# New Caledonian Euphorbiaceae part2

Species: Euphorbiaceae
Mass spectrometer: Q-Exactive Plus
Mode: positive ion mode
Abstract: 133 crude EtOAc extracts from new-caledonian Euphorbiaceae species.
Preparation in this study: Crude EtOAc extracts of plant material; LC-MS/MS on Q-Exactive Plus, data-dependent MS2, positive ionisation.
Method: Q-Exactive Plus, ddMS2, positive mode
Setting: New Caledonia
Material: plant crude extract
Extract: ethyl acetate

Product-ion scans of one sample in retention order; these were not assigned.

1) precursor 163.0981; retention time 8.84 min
54.0346 ... 84 | 81.0453 ... 71 | 82.0532 ... 5 | 95.0610 ... 11 | 97.0765 ... 5 | 113.9640 ... 6 | 120.0563 ... 3 | 121.0641 ... 9 | 121.0765 ... 5 | 122.0716 ... 100 | 123.0793 ... 4 | 136.0871 ... 45 | 140.0822 ... 5 | 146.0714 ... 4 | 163.0979 ... 96

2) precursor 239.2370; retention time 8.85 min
55.0549 ... 17 | 57.0706 ... 100 | 67.0549 ... 39 | 69.0704 ... 28 | 71.0861 ... 66 | 81.0704 ... 52 | 83.0860 ... 30 | 85.0653 ... 5 | 85.1016 ... 28 | 89.0601 ... 8 | 95.0859 ... 82 | 97.1014 ... 11 | 109.1015 ... 27 | 123.1173 ... 7

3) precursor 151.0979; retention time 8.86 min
67.0297 ... 7 | 68.0501 ... 14 | 69.0453 ... 13 | 82.0656 ... 5 | 83.0608 ... 11 | 84.0561 ... 6 | 95.0607 ... 4 | 95.0858 ... 4 | 97.0765 ... 6 | 109.0765 ... 17 | 110.0716 ... 50 | 110.0834 ... 7 | 111.0794 ... 68 | 122.0715 ... 5 | 124.0871 ... 18 | 134.0712 ... 13 | 135.0917 ... 5 | 151.0977 ... 100

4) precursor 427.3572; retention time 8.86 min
55.0549 ... 29 | 57.0706 ... 100 | 69.0705 ... 96 | 71.0861 ... 79 | 81.0704 ... 70 | 83.0860 ... 47 | 85.1016 ... 53 | 93.0705 ... 31 | 95.0859 ... 81 | 97.1015 ... 62 | 109.1014 ... 66 | 111.1171 ... 29 | 121.0650 ... 49 | 121.1014 ... 36 | 123.1171 ... 30 | 135.1168 ... 52 | 149.1325 ... 30 | 173.0960 ... 45

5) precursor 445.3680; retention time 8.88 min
55.0550 ... 23 | 57.0706 ... 57 | 69.0705 ... 78 | 71.0862 ... 37 | 81.0704 ... 46 | 83.0861 ... 59 | 85.1017 ... 20 | 93.0704 ... 24 | 95.0860 ... 46 | 97.1016 ... 44 | 107.0859 ... 27 | 109.1016 ... 26 | 111.1172 ... 28 | 121.1013 ... 21 | 139.0754 ... 100 | 165.0546 ... 27 | 165.0911 ... 27 | 177.0911 ... 25

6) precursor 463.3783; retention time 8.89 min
57.0706 ... 90 | 64.0402 ... 68 | 69.0704 ... 61 | 71.0862 ... 52 | 81.0704 ... 30 | 83.0862 ... 40 | 85.1017 ... 36 | 89.0602 ... 75 | 97.1017 ... 35 | 111.1170 ... 25 | 125.0596 ... 29 | 137.0599 ... 59 | 139.0753 ... 60 | 167.0701 ... 23 | 177.0909 ... 100 | 179.0703 ... 46 | 417.3737 ... 47 | 445.3691 ... 40

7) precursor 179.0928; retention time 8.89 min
56.0138 ... 39 | 68.0501 ... 6 | 95.0608 ... 28 | 96.0560 ... 4 | 97.0401 ... 24 | 97.0765 ... 7 | 110.0717 ... 10 | 112.0874 ... 5 | 120.0557 ... 5 | 122.0714 ... 4 | 124.0875 ... 4 | 136.0870 ... 13 | 137.0822 ... 100 | 137.1073 ... 4 | 138.1023 ... 11 | 161.0823 ... 6 | 162.1022 ... 8 | 179.0930 ... 19

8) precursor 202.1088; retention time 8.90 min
79.0296 ... 6 | 93.0451 ... 7 | 119.0606 ... 3 | 120.0559 ... 18 | 121.0644 ... 4 | 134.0711 ... 5 | 161.0822 ... 100 | 162.0888 ... 7 | 175.0981 ... 5 | 179.0927 ... 6 | 202.1088 ... 19

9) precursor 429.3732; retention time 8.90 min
57.0707 ... 24 | 69.0706 ... 10 | 71.0863 ... 16 | 81.0706 ... 10 | 83.0862 ... 8 | 85.1016 ... 8 | 95.0860 ... 14 | 109.1012 ... 6 | 149.0962 ... 8 | 163.1118 ... 12 | 164.0835 ... 7 | 165.0912 ... 100 | 166.0953 ... 7 | 175.1118 ... 10 | 177.0911 ... 15 | 191.1070 ... 15 | 205.1227 ... 11 | 311.2947 ... 6

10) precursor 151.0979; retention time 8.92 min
67.0297 ... 8 | 68.0501 ... 11 | 69.0453 ... 13 | 82.0657 ... 6 | 83.0609 ... 10 | 84.0561 ... 8 | 95.0607 ... 4 | 97.0764 ... 5 | 109.0765 ... 17 | 110.0716 ... 51 | 110.0834 ... 7 | 111.0795 ... 66 | 122.0715 ... 6 | 123.0920 ... 4 | 124.0871 ... 18 | 134.0713 ... 13 | 135.0918 ... 5 | 151.0977 ... 100

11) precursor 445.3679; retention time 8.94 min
57.0706 ... 70 | 69.0705 ... 100 | 71.0862 ... 50 | 81.0704 ... 50 | 83.0860 ... 69 | 85.1015 ... 23 | 93.0703 ... 25 | 95.0860 ... 57 | 97.1016 ... 51 | 107.0859 ... 37 | 109.1014 ... 34 | 111.1172 ... 26 | 121.1016 ... 26 | 139.0754 ... 100 | 149.1326 ... 24 | 165.0543 ... 36 | 165.0911 ... 46 | 177.0912 ... 58

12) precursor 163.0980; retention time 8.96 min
54.0346 ... 89 | 68.0501 ... 4 | 81.0453 ... 68 | 82.0531 ... 4 | 95.0609 ... 12 | 97.0764 ... 6 | 113.9641 ... 10 | 121.0639 ... 7 | 121.0765 ... 7 | 122.0716 ... 97 | 123.0804 ... 7 | 136.0871 ... 46 | 140.0821 ... 6 | 146.0715 ... 6 | 163.0979 ... 100

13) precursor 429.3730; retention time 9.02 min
57.0706 ... 19 | 69.0705 ... 5 | 71.0862 ... 14 | 81.0704 ... 4 | 83.0860 ... 3 | 85.1017 ... 8 | 95.0858 ... 5 | 109.1013 ... 3 | 149.0962 ... 13 | 163.1118 ... 11 | 165.0911 ... 100 | 166.0945 ... 5 | 175.1120 ... 4 | 177.0911 ... 12 | 191.1068 ... 16 | 205.1224 ... 12 | 219.1387 ... 4

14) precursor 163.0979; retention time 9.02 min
54.0346 ... 80 | 81.0452 ... 68 | 82.0531 ... 4 | 83.0609 ... 3 | 95.0607 ... 14 | 97.0763 ... 5 | 113.9640 ... 12 | 121.0641 ... 7 | 121.0763 ... 6 | 122.0715 ... 95 | 123.0790 ... 5 | 136.0869 ... 48 | 140.0818 ... 5 | 146.0712 ... 5 | 163.0977 ... 100

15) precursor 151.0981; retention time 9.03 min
67.0297 ... 8 | 68.0501 ... 12 | 69.0454 ... 10 | 82.0656 ... 5 | 83.0609 ... 10 | 84.0562 ... 7 | 95.0608 ... 5 | 97.0766 ... 5 | 109.0766 ... 18 | 110.0717 ... 52 | 110.0835 ... 7 | 111.0795 ... 65 | 122.0717 ... 5 | 123.0919 ... 4 | 124.0871 ... 17 | 134.0714 ... 13 | 135.0917 ... 5 | 151.0978 ... 100

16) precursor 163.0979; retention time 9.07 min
54.0345 ... 83 | 64.0784 ... 4 | 68.0500 ... 4 | 72.9377 ... 3 | 80.0375 ... 3 | 81.0452 ... 65 | 82.0531 ... 4 | 95.0607 ... 11 | 97.0764 ... 5 | 113.9638 ... 15 | 121.0636 ... 7 | 121.0762 ... 6 | 122.0714 ... 94 | 123.0804 ... 6 | 136.0869 ... 49 | 140.0817 ... 5 | 146.0711 ... 5 | 163.0976 ... 100

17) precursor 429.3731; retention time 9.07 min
57.0706 ... 19 | 69.0704 ... 4 | 71.0861 ... 14 | 81.0703 ... 6 | 83.0861 ... 4 | 85.1017 ... 9 | 95.0860 ... 7 | 109.1013 ... 3 | 149.0960 ... 12 | 163.1116 ... 14 | 164.0830 ... 5 | 165.0909 ... 100 | 166.0943 ... 5 | 175.1117 ... 5 | 177.0909 ... 15 | 191.1067 ... 14 | 205.1221 ... 13 | 219.1374 ... 6

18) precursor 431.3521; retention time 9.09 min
57.0706 ... 32 | 69.0705 ... 9 | 71.0862 ... 25 | 81.0704 ... 7 | 83.0862 ... 8 | 85.1017 ... 14 | 95.0860 ... 9 | 151.0754 ... 36 | 165.0547 ... 15 | 165.0911 ... 17 | 167.0703 ... 100 | 177.0909 ... 7 | 179.0704 ... 8 | 179.1066 ... 7 | 189.0911 ... 9 | 193.0861 ... 15 | 203.1067 ... 9 | 207.1016 ... 14

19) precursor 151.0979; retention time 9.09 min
67.0297 ... 10 | 68.0332 ... 5 | 68.0501 ... 12 | 69.0454 ... 12 | 82.0657 ... 5 | 83.0609 ... 10 | 84.0562 ... 7 | 95.0609 ... 5 | 97.0765 ... 5 | 109.0766 ... 16 | 110.0716 ... 52 | 111.0795 ... 68 | 122.0713 ... 4 | 123.0918 ... 4 | 124.0871 ... 18 | 134.0713 ... 13 | 135.0918 ... 6 | 151.0977 ... 100

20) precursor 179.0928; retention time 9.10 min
56.0138 ... 45 | 63.9060 ... 10 | 68.0501 ... 6 | 95.0608 ... 28 | 96.0561 ... 5 | 97.0400 ... 29 | 97.0764 ... 8 | 110.0716 ... 11 | 111.0919 ... 5 | 120.0560 ... 7 | 121.0762 ... 5 | 136.0869 ... 15 | 137.0822 ... 100 | 137.1055 ... 5 | 138.1024 ... 13 | 161.0823 ... 6 | 162.1024 ... 9 | 179.0930 ... 21

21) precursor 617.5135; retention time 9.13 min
67.0549 ... 63 | 69.0706 ... 43 | 79.0548 ... 22 | 81.0705 ... 94 | 83.0861 ... 28 | 93.0704 ... 61 | 95.0860 ... 100 | 97.1017 ... 24 | 105.0703 ... 24 | 107.0859 ... 40 | 109.1015 ... 58 | 119.0857 ... 30 | 121.1014 ... 52 | 133.1014 ... 27 | 135.1170 ... 43 | 149.1327 ... 30 | 161.1328 ... 21 | 261.2206 ... 29

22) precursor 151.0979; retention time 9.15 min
64.0402 ... 4 | 67.0297 ... 8 | 68.0500 ... 12 | 69.0453 ... 10 | 82.0656 ... 6 | 83.0608 ... 10 | 84.0560 ... 6 | 95.0607 ... 5 | 97.0764 ... 5 | 109.0764 ... 16 | 110.0716 ... 47 | 110.0835 ... 7 | 111.0794 ... 70 | 122.0714 ... 4 | 124.0870 ... 17 | 134.0712 ... 12 | 135.0918 ... 5 | 151.0976 ... 100

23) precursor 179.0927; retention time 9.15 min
56.0138 ... 53 | 68.0501 ... 7 | 95.0607 ... 30 | 97.0399 ... 30 | 97.0763 ... 10 | 109.0763 ... 6 | 110.0716 ... 14 | 111.0918 ... 7 | 112.0872 ... 10 | 120.0556 ... 7 | 121.0761 ... 5 | 136.0868 ... 22 | 137.0821 ... 100 | 137.1056 ... 7 | 138.1023 ... 18 | 161.0815 ... 7 | 162.1024 ... 12 | 179.0930 ... 20

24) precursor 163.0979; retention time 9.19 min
54.0345 ... 84 | 68.0500 ... 4 | 72.9377 ... 5 | 80.0374 ... 4 | 81.0452 ... 62 | 95.0607 ... 13 | 97.0763 ... 5 | 113.9639 ... 22 | 120.0557 ... 4 | 121.0640 ... 7 | 121.0761 ... 7 | 122.0714 ... 94 | 123.0788 ... 6 | 131.9742 ... 4 | 136.0869 ... 52 | 140.0817 ... 5 | 146.0713 ... 5 | 163.0976 ... 100

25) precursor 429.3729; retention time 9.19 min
57.0706 ... 19 | 69.0706 ... 6 | 71.0861 ... 15 | 81.0704 ... 7 | 83.0856 ... 5 | 85.1016 ... 9 | 95.0858 ... 8 | 109.1013 ... 7 | 149.0959 ... 10 | 163.1115 ... 14 | 164.0830 ... 6 | 165.0909 ... 100 | 166.0942 ... 6 | 175.1114 ... 6 | 177.0908 ... 16 | 191.1065 ... 14 | 205.1221 ... 14 | 219.1368 ... 5

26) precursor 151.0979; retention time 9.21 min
67.0297 ... 6 | 68.0501 ... 12 | 69.0453 ... 11 | 82.0656 ... 6 | 83.0609 ... 9 | 84.0561 ... 7 | 95.0608 ... 4 | 97.0764 ... 5 | 109.0765 ... 15 | 110.0716 ... 50 | 110.0833 ... 7 | 111.0794 ... 70 | 122.0715 ... 5 | 123.0915 ... 4 | 124.0871 ... 17 | 134.0712 ... 11 | 135.0917 ... 5 | 151.0977 ... 100

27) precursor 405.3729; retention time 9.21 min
57.0706 ... 32 | 67.0547 ... 7 | 71.0861 ... 29 | 85.1018 ... 13 | 93.0703 ... 54 | 95.0860 ... 52 | 111.0808 ... 38 | 121.1012 ... 7 | 127.0757 ... 8 | 139.0754 ... 100 | 153.0910 ... 50 | 167.1067 ... 35 | 181.1225 ... 30 | 195.1382 ... 25 | 209.1529 ... 14 | 223.1693 ... 9 | 237.1852 ... 7 | 405.3730 ... 32

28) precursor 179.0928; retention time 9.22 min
56.0138 ... 58 | 68.0501 ... 6 | 95.0608 ... 27 | 97.0400 ... 31 | 97.0765 ... 7 | 110.0715 ... 11 | 111.0916 ... 4 | 112.0875 ... 5 | 120.0557 ... 5 | 121.0761 ... 5 | 122.0716 ... 4 | 136.0869 ... 17 | 137.0822 ... 100 | 137.1054 ... 6 | 138.1023 ... 12 | 161.0824 ... 5 | 162.1024 ... 9 | 179.0930 ... 21

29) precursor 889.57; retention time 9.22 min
485.2334 ... 18 | 486.2396 ... 25 | 503.2442 ... 21 | 504.2478 ... 31 | 505.2525 ... 12 | 515.2432 ... 23 | 516.2476 ... 35 | 531.2390 ... 53 | 532.2421 ... 100 | 533.2455 ... 31 | 549.2474 ... 19 | 550.2527 ... 27 | 559.2336 ... 30 | 560.2371 ... 55 | 561.2404 ... 18 | 591.2602 ... 15 | 592.2632 ... 28 | 610.2742 ... 14

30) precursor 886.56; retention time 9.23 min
459.2171 ... 7 | 475.2095 ... 10 | 477.2251 ... 5 | 485.2336 ... 23 | 486.2032 ... 5 | 502.2362 ... 4 | 503.2442 ... 39 | 513.2288 ... 5 | 515.2442 ... 31 | 521.2599 ... 11 | 531.2391 ... 100 | 541.2231 ... 8 | 547.2332 ... 13 | 548.2406 ... 11 | 549.2496 ... 25 | 559.2338 ... 51 | 591.2601 ... 31 | 609.2701 ... 13

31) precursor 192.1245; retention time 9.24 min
56.0502 ... 15 | 68.0502 ... 17 | 95.0608 ... 16 | 97.0763 ... 12 | 109.0764 ... 37 | 110.0716 ... 55 | 111.0801 ... 25 | 112.0873 ... 24 | 122.0715 ... 13 | 124.0874 ... 19 | 134.0712 ... 20 | 136.0871 ... 16 | 149.0820 ... 47 | 150.1026 ... 43 | 151.0980 ... 49 | 152.1059 ... 29 | 175.0978 ... 38 | 192.1241 ... 100

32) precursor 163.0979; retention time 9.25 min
54.0346 ... 83 | 68.0501 ... 3 | 80.0373 ... 4 | 81.0453 ... 62 | 82.0531 ... 4 | 95.0608 ... 13 | 97.0764 ... 5 | 113.9640 ... 18 | 120.0557 ... 4 | 121.0639 ... 7 | 121.0762 ... 7 | 122.0715 ... 94 | 123.0805 ... 6 | 131.9742 ... 4 | 136.0870 ... 53 | 140.0819 ... 5 | 146.0711 ... 6 | 163.0977 ... 100

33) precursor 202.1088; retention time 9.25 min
79.0295 ... 5 | 93.0451 ... 5 | 119.0602 ... 3 | 120.0558 ... 16 | 121.0642 ... 4 | 134.0715 ... 6 | 161.0822 ... 100 | 162.0887 ... 6 | 175.0977 ... 5 | 179.0928 ... 5 | 202.1087 ... 20

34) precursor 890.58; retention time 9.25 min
486.2380 ... 29 | 487.2452 ... 24 | 503.2421 ... 15 | 504.2474 ... 40 | 505.2515 ... 31 | 515.2430 ... 16 | 516.2471 ... 35 | 517.2513 ... 30 | 531.2391 ... 32 | 532.2422 ... 100 | 533.2454 ... 95 | 534.2488 ... 22 | 550.2516 ... 29 | 551.2563 ... 30 | 560.2372 ... 49 | 561.2401 ... 50 | 592.2633 ... 28 | 593.2661 ... 31

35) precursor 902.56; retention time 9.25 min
465.2284 ... 14 | 466.2364 ... 10 | 477.2711 ... 8 | 493.2613 ... 18 | 494.2682 ... 7 | 503.2444 ... 97 | 504.2509 ... 7 | 521.2551 ... 50 | 523.2333 ... 7 | 537.2499 ... 98 | 538.2574 ... 100 | 547.2337 ... 27 | 565.2446 ... 91 | 579.2605 ... 7 | 581.2758 ... 11 | 606.2478 ... 7 | 607.2554 ... 14 | 625.2657 ... 9

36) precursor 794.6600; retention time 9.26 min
81.0704 ... 1 | 85.0765 ... 1 | 95.0858 ... 1 | 107.0862 ... 1 | 509.3789 ... 2 | 510.3867 ... 1 | 794.6584 ... 100

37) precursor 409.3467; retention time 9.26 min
55.0550 ... 26 | 57.0706 ... 20 | 69.0705 ... 29 | 71.0861 ... 8 | 81.0705 ... 16 | 83.0861 ... 100 | 93.0702 ... 5 | 95.0861 ... 15 | 97.1016 ... 8 | 107.0859 ... 5 | 109.1015 ... 10 | 121.0650 ... 30 | 123.1172 ... 5 | 135.1169 ... 8 | 149.1327 ... 5

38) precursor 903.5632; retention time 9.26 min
465.2282 ... 12 | 466.2354 ... 11 | 477.2711 ... 7 | 493.2626 ... 16 | 494.2675 ... 10 | 503.2442 ... 75 | 504.2481 ... 20 | 521.2551 ... 42 | 522.2580 ... 9 | 537.2499 ... 78 | 538.2568 ... 100 | 539.2613 ... 17 | 547.2338 ... 21 | 565.2447 ... 71 | 566.2480 ... 19 | 581.2760 ... 11 | 607.2547 ... 15 | 625.2662 ... 8

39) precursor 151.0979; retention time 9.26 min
67.0298 ... 9 | 68.0332 ... 5 | 68.0501 ... 11 | 69.0453 ... 9 | 82.0656 ... 5 | 83.0609 ... 10 | 84.0562 ... 7 | 95.0608 ... 4 | 97.0763 ... 4 | 109.0765 ... 17 | 110.0717 ... 52 | 111.0795 ... 71 | 122.0715 ... 4 | 123.0919 ... 4 | 124.0871 ... 18 | 134.0713 ... 13 | 135.0917 ... 5 | 151.0977 ... 100

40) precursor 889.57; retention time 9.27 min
485.2333 ... 18 | 486.2399 ... 24 | 503.2440 ... 21 | 504.2486 ... 33 | 515.2440 ... 22 | 516.2480 ... 33 | 517.2514 ... 11 | 531.2396 ... 53 | 532.2429 ... 100 | 533.2462 ... 33 | 549.2481 ... 19 | 550.2532 ... 28 | 559.2341 ... 25 | 560.2375 ... 52 | 561.2408 ... 17 | 591.2603 ... 16 | 592.2638 ... 31 | 610.2746 ... 12

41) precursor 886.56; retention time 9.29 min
459.2169 ... 7 | 475.2105 ... 10 | 477.2262 ... 5 | 485.2344 ... 23 | 486.2035 ... 5 | 502.2366 ... 5 | 503.2450 ... 37 | 513.2295 ... 5 | 515.2449 ... 32 | 521.2605 ... 11 | 531.2399 ... 100 | 541.2239 ... 8 | 547.2342 ... 12 | 548.2413 ... 10 | 549.2502 ... 24 | 559.2346 ... 52 | 591.2607 ... 32 | 609.2713 ... 12

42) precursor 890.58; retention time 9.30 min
486.2390 ... 30 | 487.2462 ... 22 | 503.2444 ... 19 | 504.2486 ... 37 | 505.2522 ... 32 | 515.2427 ... 21 | 516.2480 ... 39 | 517.2518 ... 33 | 531.2404 ... 36 | 532.2435 ... 100 | 533.2465 ... 99 | 534.2499 ... 23 | 550.2531 ... 28 | 551.2571 ... 29 | 560.2383 ... 56 | 561.2412 ... 58 | 592.2645 ... 30 | 593.2675 ... 33

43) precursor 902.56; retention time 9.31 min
465.2292 ... 13 | 466.2373 ... 9 | 491.2034 ... 18 | 492.2102 ... 16 | 493.2673 ... 15 | 501.2315 ... 11 | 503.2459 ... 96 | 519.2400 ... 24 | 521.2570 ... 42 | 537.2513 ... 76 | 538.2585 ... 87 | 547.2346 ... 31 | 565.2456 ... 100 | 566.2513 ... 10 | 579.2615 ... 7 | 581.2783 ... 9 | 607.2561 ... 17 | 625.2660 ... 9

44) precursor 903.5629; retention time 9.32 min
465.2292 ... 12 | 466.2372 ... 10 | 491.2030 ... 11 | 492.2107 ... 12 | 493.2699 ... 13 | 503.2458 ... 79 | 504.2515 ... 19 | 519.2404 ... 13 | 520.2473 ... 10 | 521.2571 ... 40 | 537.2518 ... 69 | 538.2584 ... 100 | 539.2639 ... 17 | 547.2352 ... 27 | 565.2461 ... 76 | 566.2493 ... 24 | 581.2806 ... 10 | 607.2560 ... 19

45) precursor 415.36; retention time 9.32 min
57.0708 ... 5 | 71.0863 ... 4 | 150.0680 ... 16 | 151.0758 ... 100 | 152.0832 ... 4 | 177.0915 ... 20 | 191.1072 ... 24 | 205.1228 ... 7

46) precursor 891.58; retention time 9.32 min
486.2395 ... 22 | 487.2432 ... 28 | 504.2492 ... 26 | 505.2517 ... 33 | 506.2558 ... 21 | 516.2485 ... 33 | 517.2523 ... 34 | 518.2556 ... 21 | 532.2436 ... 66 | 533.2469 ... 100 | 534.2501 ... 68 | 551.2567 ... 29 | 552.2611 ... 24 | 560.2385 ... 32 | 561.2422 ... 53 | 562.2446 ... 37 | 593.2678 ... 27 | 594.2712 ... 25

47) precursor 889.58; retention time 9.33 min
485.2323 ... 20 | 486.2399 ... 25 | 503.2440 ... 18 | 504.2482 ... 31 | 515.2440 ... 21 | 516.2476 ... 36 | 531.2394 ... 55 | 532.2424 ... 100 | 533.2455 ... 31 | 549.2479 ... 17 | 550.2531 ... 26 | 559.2338 ... 28 | 560.2372 ... 52 | 561.2405 ... 16 | 591.2603 ... 15 | 592.2637 ... 29 | 593.2680 ... 11 | 610.2743 ... 14

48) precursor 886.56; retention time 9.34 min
459.2173 ... 7 | 475.2114 ... 11 | 477.2255 ... 4 | 485.2343 ... 23 | 486.2043 ... 6 | 503.2450 ... 35 | 513.2295 ... 5 | 515.2451 ... 33 | 521.2604 ... 11 | 531.2400 ... 100 | 541.2240 ... 8 | 547.2337 ... 8 | 548.2416 ... 8 | 549.2503 ... 24 | 550.2577 ... 4 | 559.2347 ... 51 | 591.2608 ... 31 | 609.2713 ... 12

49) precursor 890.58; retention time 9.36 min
486.2389 ... 28 | 487.2450 ... 24 | 503.2443 ... 18 | 504.2484 ... 35 | 505.2519 ... 30 | 515.2420 ... 18 | 516.2478 ... 36 | 517.2512 ... 32 | 531.2396 ... 34 | 532.2431 ... 100 | 533.2460 ... 97 | 534.2495 ... 22 | 550.2527 ... 29 | 551.2570 ... 27 | 560.2377 ... 49 | 561.2408 ... 51 | 592.2640 ... 28 | 593.2667 ... 31

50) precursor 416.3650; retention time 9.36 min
150.0678 ... 20 | 151.0756 ... 100 | 152.0809 ... 10 | 177.0913 ... 12 | 191.1069 ... 23 | 205.1227 ... 5 | 401.1779 ... 3 | 416.3661 ... 6

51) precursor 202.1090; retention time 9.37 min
79.0297 ... 5 | 93.0453 ... 5 | 95.0610 ... 3 | 119.0608 ... 4 | 120.0560 ... 17 | 121.0641 ... 5 | 134.0717 ... 5 | 161.0824 ... 100 | 162.0872 ... 6 | 175.0977 ... 3 | 179.0927 ... 4 | 202.1092 ... 16

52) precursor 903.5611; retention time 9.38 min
491.2040 ... 33 | 492.2105 ... 27 | 501.2315 ... 23 | 502.2401 ... 13 | 503.2477 ... 78 | 504.2543 ... 21 | 519.2399 ... 49 | 520.2458 ... 25 | 521.2592 ... 30 | 537.2527 ... 67 | 538.2589 ... 80 | 539.2634 ... 13 | 547.2350 ... 44 | 548.2391 ... 15 | 564.2338 ... 16 | 565.2457 ... 100 | 566.2499 ... 40 | 607.2561 ... 20

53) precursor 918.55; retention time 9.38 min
64.0067 ... 42 | 69.0707 ... 36 | 266.1425 ... 30 | 267.1494 ... 40 | 503.2523 ... 52 | 517.2303 ... 35 | 519.2352 ... 30 | 535.2394 ... 37 | 547.2372 ... 100 | 551.2709 ... 97 | 552.2753 ... 86 | 563.2299 ... 57 | 579.2678 ... 35 | 597.2365 ... 30 | 607.2586 ... 70 | 613.2691 ... 37 | 639.2454 ... 30 | 641.2618 ... 40

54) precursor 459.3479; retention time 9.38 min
431.1810 ... 1 | 445.2077 ... 2 | 459.3478 ... 100

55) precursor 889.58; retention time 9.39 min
485.2338 ... 18 | 486.2391 ... 27 | 503.2437 ... 23 | 504.2482 ... 34 | 515.2441 ... 24 | 516.2479 ... 34 | 531.2398 ... 56 | 532.2429 ... 100 | 533.2460 ... 30 | 549.2476 ... 19 | 550.2538 ... 26 | 551.2581 ... 11 | 559.2341 ... 28 | 560.2377 ... 51 | 561.2417 ... 16 | 591.2607 ... 16 | 592.2635 ... 31 | 610.2744 ... 13

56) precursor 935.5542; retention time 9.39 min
69.0706 ... 18 | 267.1495 ... 18 | 491.2039 ... 49 | 492.2125 ... 24 | 493.2244 ... 23 | 501.2321 ... 35 | 503.2408 ... 31 | 519.2415 ... 60 | 535.2395 ... 19 | 537.2175 ... 22 | 547.2372 ... 23 | 550.2225 ... 20 | 551.2284 ... 33 | 563.2303 ... 27 | 564.2335 ... 30 | 565.2462 ... 100 | 566.2523 ... 19 | 623.2523 ... 36

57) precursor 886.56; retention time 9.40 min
459.2170 ... 7 | 475.2107 ... 10 | 477.2249 ... 5 | 485.2343 ... 23 | 486.2036 ... 5 | 502.2367 ... 5 | 503.2449 ... 38 | 513.2294 ... 5 | 515.2450 ... 32 | 521.2606 ... 11 | 531.2400 ... 100 | 541.2242 ... 8 | 547.2340 ... 12 | 548.2412 ... 10 | 549.2504 ... 25 | 559.2346 ... 52 | 591.2609 ... 32 | 609.2712 ... 12

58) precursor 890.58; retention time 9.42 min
486.2378 ... 29 | 487.2453 ... 21 | 503.2430 ... 17 | 504.2473 ... 36 | 505.2516 ... 32 | 515.2422 ... 19 | 516.2473 ... 37 | 517.2508 ... 32 | 531.2395 ... 34 | 532.2426 ... 100 | 533.2457 ... 97 | 534.2484 ... 21 | 550.2522 ... 29 | 551.2563 ... 26 | 560.2371 ... 48 | 561.2404 ... 51 | 592.2634 ... 29 | 593.2666 ... 31

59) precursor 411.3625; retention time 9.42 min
55.0550 ... 4 | 57.0706 ... 10 | 69.0706 ... 8 | 71.0862 ... 7 | 81.0704 ... 9 | 83.0860 ... 5 | 85.1018 ... 4 | 95.0860 ... 11 | 97.1018 ... 5 | 109.1016 ... 11 | 111.1171 ... 5 | 121.0650 ... 100 | 122.0684 ... 4 | 123.1171 ... 4 | 135.0804 ... 7 | 147.0804 ... 10 | 161.0961 ... 7

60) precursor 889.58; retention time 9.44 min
485.2328 ... 19 | 486.2395 ... 25 | 503.2433 ... 20 | 504.2484 ... 31 | 515.2433 ... 25 | 516.2478 ... 34 | 522.2629 ... 12 | 531.2392 ... 57 | 532.2425 ... 100 | 533.2458 ... 32 | 549.2476 ... 18 | 550.2531 ... 28 | 559.2341 ... 28 | 560.2372 ... 53 | 561.2404 ... 16 | 591.2599 ... 15 | 592.2636 ... 29 | 610.2738 ... 13

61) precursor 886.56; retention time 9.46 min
459.2160 ... 7 | 475.2098 ... 11 | 477.2238 ... 5 | 485.2334 ... 21 | 486.2025 ... 6 | 502.2360 ... 5 | 503.2441 ... 41 | 515.2442 ... 32 | 521.2598 ... 11 | 531.2391 ... 100 | 541.2230 ... 8 | 547.2339 ... 16 | 548.2401 ... 11 | 549.2496 ... 25 | 559.2337 ... 52 | 591.2602 ... 33 | 607.2549 ... 5 | 609.2704 ... 12

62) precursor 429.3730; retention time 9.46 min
57.0706 ... 18 | 69.0704 ... 4 | 71.0862 ... 13 | 81.0702 ... 6 | 85.1017 ... 6 | 95.0857 ... 6 | 109.1016 ... 4 | 149.0961 ... 10 | 163.1117 ... 12 | 164.0834 ... 6 | 165.0910 ... 100 | 166.0947 ... 5 | 175.1116 ... 5 | 177.0910 ... 11 | 191.1068 ... 15 | 205.1226 ... 12 | 219.1378 ... 4 | 311.2940 ... 5

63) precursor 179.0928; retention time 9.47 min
56.0138 ... 48 | 64.0188 ... 9 | 68.0501 ... 7 | 95.0608 ... 29 | 96.0558 ... 5 | 97.0400 ... 29 | 97.0763 ... 8 | 110.0716 ... 12 | 112.0874 ... 7 | 120.0558 ... 7 | 121.0764 ... 6 | 136.0870 ... 22 | 137.0822 ... 100 | 137.1057 ... 6 | 138.1025 ... 14 | 161.0818 ... 6 | 162.1026 ... 11 | 179.0929 ... 19

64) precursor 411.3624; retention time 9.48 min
57.0706 ... 10 | 69.0705 ... 8 | 71.0861 ... 10 | 81.0703 ... 10 | 83.0861 ... 9 | 85.1016 ... 6 | 95.0859 ... 11 | 97.1015 ... 7 | 109.1014 ... 11 | 111.1171 ... 4 | 121.0650 ... 100 | 122.0685 ... 5 | 123.1169 ... 6 | 135.0807 ... 5 | 147.0805 ... 9 | 161.0960 ... 6 | 173.0962 ... 3 | 175.1120 ... 4

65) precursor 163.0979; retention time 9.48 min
54.0346 ... 79 | 72.9377 ... 5 | 80.0374 ... 4 | 81.0452 ... 62 | 82.0531 ... 4 | 95.0608 ... 12 | 97.0766 ... 4 | 113.9639 ... 23 | 120.0558 ... 3 | 121.0635 ... 6 | 121.0763 ... 7 | 122.0715 ... 89 | 123.0804 ... 7 | 131.9742 ... 4 | 136.0870 ... 50 | 140.0819 ... 5 | 146.0712 ... 5 | 163.0977 ... 100

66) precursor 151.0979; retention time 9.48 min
64.0779 ... 4 | 67.0297 ... 9 | 68.0501 ... 12 | 69.0454 ... 11 | 82.0656 ... 5 | 83.0609 ... 9 | 84.0562 ... 8 | 95.0608 ... 4 | 97.0765 ... 4 | 109.0765 ... 16 | 110.0716 ... 50 | 111.0794 ... 76 | 122.0714 ... 4 | 123.0918 ... 4 | 124.0871 ... 19 | 134.0713 ... 12 | 135.0918 ... 5 | 151.0977 ... 100

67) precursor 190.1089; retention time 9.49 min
66.0344 ... 15 | 67.0296 ... 19 | 80.0501 ... 27 | 81.0453 ... 11 | 95.0609 ... 11 | 107.0607 ... 49 | 108.0559 ... 24 | 109.0763 ... 14 | 110.0717 ... 16 | 122.0713 ... 21 | 136.0870 ... 10 | 147.0664 ... 11 | 148.0869 ... 70 | 149.0820 ... 100 | 150.0900 ... 31 | 163.0980 ... 22 | 173.0821 ... 22 | 190.1081 ... 72

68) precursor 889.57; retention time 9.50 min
485.2326 ... 19 | 486.2390 ... 23 | 503.2434 ... 23 | 504.2478 ... 32 | 515.2434 ... 23 | 516.2477 ... 33 | 517.2507 ... 13 | 531.2394 ... 53 | 532.2427 ... 100 | 533.2457 ... 30 | 549.2483 ... 18 | 550.2535 ... 23 | 559.2339 ... 26 | 560.2372 ... 52 | 561.2402 ... 16 | 591.2603 ... 15 | 592.2635 ... 28 | 610.2750 ... 13

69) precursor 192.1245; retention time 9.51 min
56.0501 ... 19 | 68.0501 ... 18 | 81.0452 ... 16 | 109.0763 ... 42 | 110.0715 ... 52 | 111.0798 ... 25 | 111.0920 ... 15 | 112.0874 ... 22 | 122.0715 ... 15 | 124.0870 ... 19 | 134.0713 ... 31 | 136.0869 ... 20 | 149.0822 ... 56 | 150.1025 ... 53 | 151.0980 ... 57 | 152.1055 ... 20 | 175.0978 ... 43 | 192.1242 ... 100

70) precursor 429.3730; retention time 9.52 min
57.0706 ... 18 | 69.0705 ... 5 | 71.0861 ... 17 | 81.0703 ... 5 | 83.0861 ... 4 | 85.1016 ... 9 | 95.0858 ... 5 | 109.1015 ... 4 | 149.0959 ... 12 | 163.1116 ... 16 | 164.0833 ... 4 | 165.0909 ... 100 | 166.0941 ... 6 | 175.1116 ... 6 | 177.0909 ... 16 | 191.1065 ... 14 | 205.1222 ... 13 | 219.1379 ... 6

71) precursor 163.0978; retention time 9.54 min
54.0346 ... 87 | 72.9377 ... 6 | 80.0375 ... 4 | 81.0452 ... 65 | 82.0531 ... 3 | 95.0608 ... 13 | 97.0764 ... 5 | 113.9639 ... 26 | 120.0558 ... 4 | 121.0640 ... 7 | 121.0763 ... 6 | 122.0715 ... 95 | 123.0805 ... 6 | 131.9743 ... 5 | 136.0869 ... 53 | 140.0816 ... 5 | 146.0714 ... 5 | 163.0978 ... 100

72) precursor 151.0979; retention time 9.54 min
67.0297 ... 9 | 68.0331 ... 4 | 68.0501 ... 11 | 69.0454 ... 10 | 82.0656 ... 5 | 83.0609 ... 9 | 84.0562 ... 7 | 95.0608 ... 4 | 97.0764 ... 4 | 109.0765 ... 15 | 110.0717 ... 49 | 111.0794 ... 79 | 122.0715 ... 4 | 123.0918 ... 4 | 124.0871 ... 17 | 134.0713 ... 12 | 135.0918 ... 4 | 151.0977 ... 100

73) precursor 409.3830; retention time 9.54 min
69.0705 ... 18 | 81.0704 ... 66 | 83.0860 ... 17 | 93.0703 ... 11 | 95.0859 ... 100 | 107.0859 ... 25 | 109.1015 ... 46 | 119.0857 ... 10 | 121.1014 ... 28 | 123.1170 ... 31 | 133.1013 ... 13 | 135.1169 ... 26 | 137.1325 ... 78 | 147.1167 ... 13 | 149.1325 ... 19 | 161.1326 ... 11 | 163.1481 ... 12 | 203.1796 ... 9

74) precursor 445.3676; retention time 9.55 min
55.0549 ... 44 | 57.0706 ... 99 | 69.0705 ... 100 | 71.0861 ... 66 | 81.0703 ... 50 | 83.0861 ... 76 | 85.1017 ... 42 | 95.0859 ... 64 | 97.1015 ... 55 | 107.0860 ... 32 | 109.1014 ... 31 | 111.1168 ... 27 | 137.0598 ... 73 | 139.0754 ... 100 | 151.0753 ... 46 | 165.0909 ... 42 | 177.0914 ... 31 | 417.3711 ... 36
